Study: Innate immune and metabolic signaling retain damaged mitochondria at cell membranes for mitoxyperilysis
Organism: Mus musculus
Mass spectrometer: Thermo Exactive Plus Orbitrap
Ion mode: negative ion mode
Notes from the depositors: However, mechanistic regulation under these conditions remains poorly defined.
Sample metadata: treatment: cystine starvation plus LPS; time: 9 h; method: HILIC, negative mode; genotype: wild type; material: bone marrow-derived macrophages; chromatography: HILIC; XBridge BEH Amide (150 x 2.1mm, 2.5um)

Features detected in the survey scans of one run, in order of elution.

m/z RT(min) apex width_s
298.9427 2.11 1.4e7 10
187.0070 2.24 9.9e6 13
172.9913 2.24 1.8e6 15
188.9863 2.24 9.4e5 13
265.1476 2.28 3.5e6 13
168.9894 2.32 3.5e6 13
212.9791 2.32 1.0e6 13
465.3041 2.36 1.9e6 10
273.1269 2.36 1.1e6 15
200.9994 2.41 2.0e6 13
126.9050 2.41 1.3e6 23
165.0227 2.49 7.5e6 18
325.1842 2.57 2.6e6 13
339.1999 2.57 1.0e6 10
311.1685 2.62 2.7e6 13
297.1528 2.70 1.1e6 15
112.9856 2.74 3.8e6 15
68.9953 2.74 1.0e6 18
307.0974 3.12 5.1e7 15
110.9757 3.16 5.6e6 42
250.1446 3.41 4.4e6 10
205.1596 3.87 1.5e6 10
146.9659 3.99 1.2e6 60
61.9877 4.03 7.3e7 40
188.0387 4.24 2.0e6 10
171.0122 4.28 2.1e6 10
165.0556 4.40 1.0e7 13
165.0411 4.53 1.7e6 18
193.0903 4.70 1.1e6 13
283.2640 4.74 7.6e6 18
255.2327 4.87 1.8e7 18
114.0196 5.04 1.7e6 10
129.0558 5.20 2.3e8 7
80.9165 5.20 1.5e8 7
78.9186 5.20 1.4e8 7
149.0608 5.20 9.4e7 7
157.1234 5.20 8.4e7 9
165.0557 5.20 4.2e7 7
171.1391 5.20 3.3e7 9
94.9808 5.20 2.8e7 7
115.0401 5.20 2.4e7 7
143.1078 5.20 2.0e7 9
115.0764 5.20 2.0e7 7
253.1443 5.20 1.0e7 7
209.1546 5.20 7.4e6 7
185.1183 5.20 6.2e6 7
180.0336 5.20 6.1e6 9
171.1027 5.20 6.1e6 7
249.1130 5.20 5.7e6 7
143.0713 5.20 5.3e6 7
201.1132 5.20 5.1e6 12
774.5405 5.20 4.8e6 7
101.0608 5.20 4.7e6 7
179.0713 5.20 4.1e6 7
173.1183 5.20 3.4e6 12
87.0449 5.20 3.1e6 12
301.1654 5.20 2.7e6 7
135.0452 5.20 1.9e6 12
185.0818 5.20 1.8e6 7
217.1080 5.20 1.6e6 7
185.1546 5.20 1.5e6 12
199.0975 5.20 1.4e6 12
169.0871 5.20 1.4e6 7
155.1077 5.20 1.4e6 9
141.0923 5.20 1.4e6 7
199.1338 5.20 1.3e6 7
127.0400 5.20 1.2e6 9
183.1026 5.20 1.1e6 9
297.2433 5.20 1.1e6 7
213.1494 5.20 1.1e6 9
99.0451 5.20 1.0e6 7
227.1289 5.20 1.0e6 12
269.2119 5.20 9.9e5 7
137.9867 5.20 9.3e5 9
121.0295 5.24 8.9e7 9
510.2914 5.24 2.3e7 12
297.1343 5.24 1.9e7 7
357.1554 5.24 5.5e6 7
73.0291 5.24 5.1e6 12
145.0870 5.24 4.0e6 7
244.1374 5.24 2.8e6 7
333.1108 5.24 2.5e6 7
137.0244 5.24 2.2e6 14
271.2276 5.24 2.2e6 9
508.2757 5.24 2.1e6 9
482.2602 5.24 2.1e6 9
307.1120 5.24 1.9e6 9
288.1274 5.24 1.8e6 7
159.0662 5.24 1.8e6 9
270.1168 5.24 1.4e6 7
449.2491 5.24 1.4e6 7
216.9811 5.24 1.3e6 12
187.0976 5.24 1.3e6 12
299.2590 5.24 1.2e6 9
462.2570 5.24 1.1e6 9
351.2177 5.24 9.9e5 9
173.0819 5.24 9.6e5 12
145.0506 5.24 9.5e5 14
426.3407 5.24 9.4e5 7
885.5530 5.28 1.3e8 9
883.5380 5.28 5.8e7 9
857.5228 5.28 2.7e7 9
861.5541 5.28 1.6e7 9
131.0714 5.28 1.5e7 9
255.2328 5.28 8.5e6 19
116.9286 5.28 4.7e6 26
871.5386 5.28 3.8e6 7
881.5226 5.28 3.7e6 7
835.5365 5.28 3.3e6 9
834.5297 5.28 3.1e6 9
869.5591 5.28 2.8e6 9
463.2646 5.28 2.2e6 9
810.5318 5.28 1.9e6 7
855.5073 5.28 1.7e6 7
873.5534 5.28 1.7e6 7
87.0086 5.28 1.4e6 26
251.0923 5.28 1.3e6 12
99.0087 5.28 1.2e6 9
788.5483 5.31 3.6e6 12
283.2641 5.31 3.6e6 26
833.5210 5.31 3.1e6 9
786.5323 5.31 2.9e6 12
760.5175 5.31 2.5e6 14
60.0166 5.31 1.1e6 26
129.0194 5.39 1.8e7 24
85.0293 5.39 1.4e7 26
121.0407 5.39 9.7e5 10
141.0170 5.43 6.0e6 22
135.9710 5.68 9.4e5 195
115.0400 5.72 3.5e6 22
80.9165 5.89 1.6e7 15
78.9186 5.89 1.6e7 15
146.9659 6.43 1.4e6 57
61.9878 6.51 3.9e7 158
80.9165 7.29 1.2e8 14
78.9186 7.29 1.2e8 14
182.8248 7.29 2.0e6 14
166.0179 7.53 1.4e6 27
122.9758 7.66 7.1e6 195
129.0557 8.16 2.1e7 12
161.0245 8.20 2.0e6 17
159.0299 8.32 9.3e5 7
177.0324 8.36 1.3e6 7
115.0401 8.44 1.7e7 20
319.0759 8.44 1.9e6 10
121.0296 8.44 9.6e5 67
117.0558 8.49 6.7e6 14
301.1656 8.49 1.3e6 10
125.0245 8.49 1.2e6 17
94.9808 8.61 2.2e6 12
332.0591 8.64 2.4e7 17
268.8008 8.64 9.7e5 24
734.5366 8.76 1.2e6 10
192.0666 8.85 9.1e6 10
333.1109 8.85 2.9e6 17
309.0913 8.89 1.0e6 10
116.9286 8.93 2.0e6 19
166.0510 9.01 8.5e6 41
138.0561 9.01 2.2e6 44
192.0490 9.13 1.1e7 27
333.0915 9.13 9.3e6 27
289.1015 9.13 1.9e6 27
369.0681 9.13 1.3e6 27
129.0194 9.29 4.7e7 51
85.0293 9.29 3.7e7 51
94.9808 9.29 1.9e6 48
186.9780 9.29 1.5e6 36
178.0510 9.41 4.6e6 19
94.9250 9.49 1.0e7 114
555.2734 9.49 1.8e6 12
268.8007 9.49 1.4e6 53
150.8867 9.49 1.3e6 60
279.0807 9.53 2.7e7 17
92.9279 9.53 1.5e7 114
303.1383 9.53 2.4e6 12
96.9221 9.53 1.7e6 109
152.8837 9.53 1.3e6 65
315.0574 9.53 1.2e6 17
245.0963 9.57 3.8e6 12
509.2881 9.61 6.2e6 12
115.0401 9.65 2.8e7 14
128.0177 9.65 2.9e6 29
172.0074 9.65 9.9e5 26
117.0557 9.69 9.2e6 12
337.1227 9.69 2.3e6 14
334.0559 9.81 2.5e6 14
190.0544 9.85 7.8e6 12
243.1349 9.85 3.5e6 12
181.0507 9.85 1.0e6 43
277.0595 9.89 2.1e6 43
126.0020 9.93 1.3e6 29
134.8947 9.97 2.2e6 80
204.0433 10.09 1.4e6 54
89.0243 10.09 1.0e6 22
168.0667 10.13 1.6e7 54
321.0949 10.13 4.6e6 19
150.0561 10.13 4.4e6 51
737.5391 10.30 1.4e7 12
761.5851 10.30 3.6e6 10
709.5083 10.38 1.1e6 12
